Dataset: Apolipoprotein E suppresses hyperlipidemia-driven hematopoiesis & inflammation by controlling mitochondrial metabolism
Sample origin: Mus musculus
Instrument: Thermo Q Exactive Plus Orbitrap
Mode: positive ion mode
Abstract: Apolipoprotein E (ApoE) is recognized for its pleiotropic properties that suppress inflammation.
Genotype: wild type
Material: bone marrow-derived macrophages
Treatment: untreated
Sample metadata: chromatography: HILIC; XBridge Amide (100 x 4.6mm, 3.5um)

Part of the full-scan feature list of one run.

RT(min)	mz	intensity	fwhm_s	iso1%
3.28	540.4262	4.7e5	8	-
3.28	274.2016	4.3e5	15	-
3.28	243.1593	3.7e5	13	-
3.28	279.0931	3.2e5	7	-
3.28	340.2692	3.0e5	8	-
3.28	257.1748	2.7e5	12	-
3.28	289.0686	2.4e5	7	-
3.28	205.1435	2.4e5	7	-
3.28	261.2063	2.3e5	7	-
3.28	295.1308	2.2e5	8	-
3.28	313.1993	2.1e5	23	-
3.31	235.1542	1.2e6	8	-
3.31	252.1808	9.3e5	8	-
3.31	277.2375	8.9e5	10	-
3.31	218.1541	7.5e5	7	-
3.31	861.4948	7.4e5	8	48
3.31	349.1047	7.3e5	10	-
3.31	501.2893	7.2e5	8	-
3.31	287.2218	6.1e5	15	-
3.31	293.1384	5.9e5	8	-
3.31	884.5920	5.2e5	7	58
3.31	333.1309	5.1e5	10	-
3.31	273.1101	4.5e5	7	-
3.31	320.2067	4.2e5	13	-
3.31	473.3270	3.6e5	8	45
3.31	279.1805	3.4e5	8	-
3.31	442.3374	2.9e5	7	-
3.31	301.1990	2.9e5	10	-
3.31	325.1775	2.7e5	13	-
3.31	276.1807	2.3e5	13	-
3.31	285.1685	1.7e5	15	-
3.31	325.1623	1.7e5	15	-
3.31	289.2011	1.3e5	13	-
3.33	324.2380	1.1e6	10	-
3.33	282.2276	8.5e5	8	-
3.33	329.1937	8.3e5	10	-
3.33	296.2068	7.7e5	10	-
3.33	345.1674	4.7e5	8	-
3.33	207.1744	4.3e5	10	-
3.33	216.1232	3.5e5	8	-
3.33	260.1859	3.4e5	22	-
3.33	257.1359	3.2e5	8	-
3.33	197.1537	3.1e5	10	-
3.33	301.1623	2.8e5	10	-
3.33	309.2040	2.6e5	10	-
3.33	215.1643	2.6e5	10	-
3.33	325.1984	1.9e5	13	-
3.33	262.1652	1.7e5	7	-
3.36	420.2014	1.2e6	10	25
3.36	275.0893	1.2e6	7	-
3.36	263.2220	7.3e5	8	-
3.36	265.2010	6.9e5	15	-
3.36	204.1384	6.9e5	7	-
3.36	259.1155	6.2e5	8	-
3.36	287.1833	4.2e5	15	-
3.36	288.1805	4.1e5	18	-
3.36	303.1566	3.6e5	10	-
3.36	236.1625	3.5e5	7	-
3.36	403.1742	3.4e5	23	-
3.36	292.2121	3.0e5	10	-
3.36	225.1486	2.9e5	12	-
3.36	273.2061	2.7e5	15	-
3.36	281.1151	2.4e5	10	-
3.36	341.2293	2.3e5	10	-
3.36	517.3525	2.3e5	14	-
3.36	313.1412	2.3e5	8	-
3.36	367.2687	2.1e5	7	-
3.36	256.2637	2.0e5	7	-
3.36	275.1853	2.0e5	8	-
3.36	334.2225	2.0e5	10	-
3.36	311.1471	1.7e5	15	-
3.36	297.1463	1.6e5	14	-
3.36	280.1756	1.4e5	12	-
3.36	311.1619	1.4e5	8	-
3.36	327.1569	1.4e5	7	-
3.36	299.1254	1.4e5	13	-
3.36	169.1224	1.4e5	15	-
3.36	237.1850	1.3e5	7	-
3.36	311.1836	1.3e5	15	-
3.36	355.1518	1.1e5	15	-
3.36	323.1829	1.1e5	14	-
3.36	383.2035	1.1e5	10	-
3.39	300.2280	1.1e6	12	-
3.39	212.1645	8.7e5	8	-
3.39	244.1909	7.4e5	10	-
3.39	208.1697	7.2e5	8	-
3.39	280.1309	6.4e5	8	-
3.39	441.1307	5.9e5	14	-
3.39	264.1572	5.9e5	10	-
3.39	200.1646	5.3e5	10	-
3.39	274.1650	2.9e5	12	-
3.39	238.1650	2.9e5	7	-
3.39	246.1698	2.6e5	12	-
3.39	115.0754	2.4e5	15	-
3.39	183.1380	2.1e5	13	-
3.39	319.2476	2.0e5	10	-
3.39	238.1207	2.0e5	8	-
3.39	211.1330	2.0e5	14	-
3.39	406.2270	2.0e5	13	-
3.39	345.2249	1.7e5	14	-
3.39	305.1961	1.5e5	7	-
3.39	297.1674	1.5e5	15	-
3.39	130.0863	1.3e5	17	-
3.39	343.1515	1.2e5	14	-
3.39	269.1362	1.1e5	12	-
3.39	186.9954	1.0e5	17	-
3.39	97.0648	1.0e5	12	-
3.39	301.1038	1.0e5	10	-
3.39	70.0652	9.9e4	15	-
3.39	207.1381	9.1e4	8	-
3.42	229.1410	1.1e6	8	-
3.42	340.2328	7.9e5	10	-
3.42	231.1592	6.2e5	8	-
3.42	345.1881	5.9e5	10	-
3.42	361.1622	4.3e5	10	-
3.42	123.0804	2.9e5	22	-
3.42	278.1963	2.8e5	13	-
3.42	151.0965	2.5e5	8	-
3.42	295.0941	1.9e5	8	-
3.42	444.2955	1.9e5	10	-
3.42	322.2588	1.7e5	8	-
3.42	261.1699	1.6e5	18	-
3.42	106.0457	1.4e5	17	-
3.42	138.9383	1.4e5	15	-
3.42	411.2505	1.4e5	8	-
3.42	323.2425	1.3e5	7	-
3.42	283.1307	1.2e5	13	-
3.45	240.1705	7.8e5	8	-
3.45	228.1596	6.9e5	13	-
3.45	146.9803	5.0e5	28	-
3.45	323.2061	3.7e5	8	-
3.45	281.2069	3.2e5	7	-
3.45	373.2949	2.8e5	17	-
3.45	198.1491	2.6e5	7	-
3.45	96.9218	2.6e5	40	-
3.45	266.1152	2.5e5	10	-
3.45	299.1617	2.4e5	15	-
3.45	305.2321	2.3e5	17	-
3.45	198.1851	2.3e5	7	-
3.45	146.1652	2.2e5	28	-
3.45	327.2147	2.2e5	17	-
3.45	245.1748	2.1e5	18	-
3.45	262.2015	1.7e5	17	-
3.45	343.2460	1.5e5	17	-
3.45	329.1357	1.5e5	13	-
3.45	187.1264	1.4e5	15	-
3.45	359.2191	1.3e5	15	-
3.45	255.1586	1.2e5	10	-
3.45	327.1775	1.2e5	12	-
3.45	129.1022	1.1e5	13	-
3.45	200.0230	9.4e4	8	-
3.45	224.0879	9.0e4	12	-
3.47	303.1202	1.2e6	8	-
3.47	265.1648	7.4e5	8	-
3.47	234.1492	5.3e5	7	-
3.47	284.2066	5.1e5	8	-
3.47	186.1488	4.6e5	8	-
3.47	286.2123	4.3e5	10	-
3.47	112.8957	3.2e5	35	-
3.47	103.0753	3.1e5	8	-
3.47	216.1957	3.1e5	8	-
3.47	250.1417	2.6e5	12	-
3.47	147.1015	2.4e5	7	-
3.47	305.1358	2.4e5	7	-
3.47	259.1907	2.3e5	17	-
3.47	182.0576	2.1e5	7	-
3.47	358.2947	2.1e5	12	-
3.47	335.2189	1.9e5	8	-
3.47	140.0018	1.8e5	18	-
3.47	202.9693	1.8e5	20	-
3.47	351.2137	1.8e5	10	-
3.47	207.1231	1.7e5	7	-
3.47	136.0618	1.7e5	32	-
3.47	97.0761	1.5e5	13	-
3.47	84.0573	1.5e5	20	-
3.47	312.1559	1.5e5	15	-
3.47	141.0911	1.4e5	17	-
3.47	277.1043	1.4e5	7	-
3.47	222.0052	1.4e5	14	-
3.47	100.0757	1.4e5	10	-
3.47	374.2890	1.3e5	12	-
3.47	267.1577	1.2e5	12	-
3.47	381.2035	1.0e5	10	-
3.47	232.1543	9.7e4	7	-
3.47	80.9479	9.7e4	7	-
3.50	208.1543	7.8e5	8	-
3.50	191.1277	7.4e5	8	-
3.50	273.1517	6.9e5	7	-
3.50	229.0838	4.1e5	8	-
3.50	213.1097	3.9e5	8	-
3.50	251.1676	3.8e5	7	-
3.50	233.1746	3.8e5	8	-
3.50	313.1620	2.3e5	13	-
3.50	360.2740	2.3e5	13	-
3.50	289.1628	2.1e5	8	-
3.50	158.1175	2.0e5	8	-
3.50	68.2906	1.9e5	7	-
3.50	423.2705	1.8e5	8	-
3.50	326.2170	1.7e5	8	-
3.50	251.1391	1.7e5	10	-
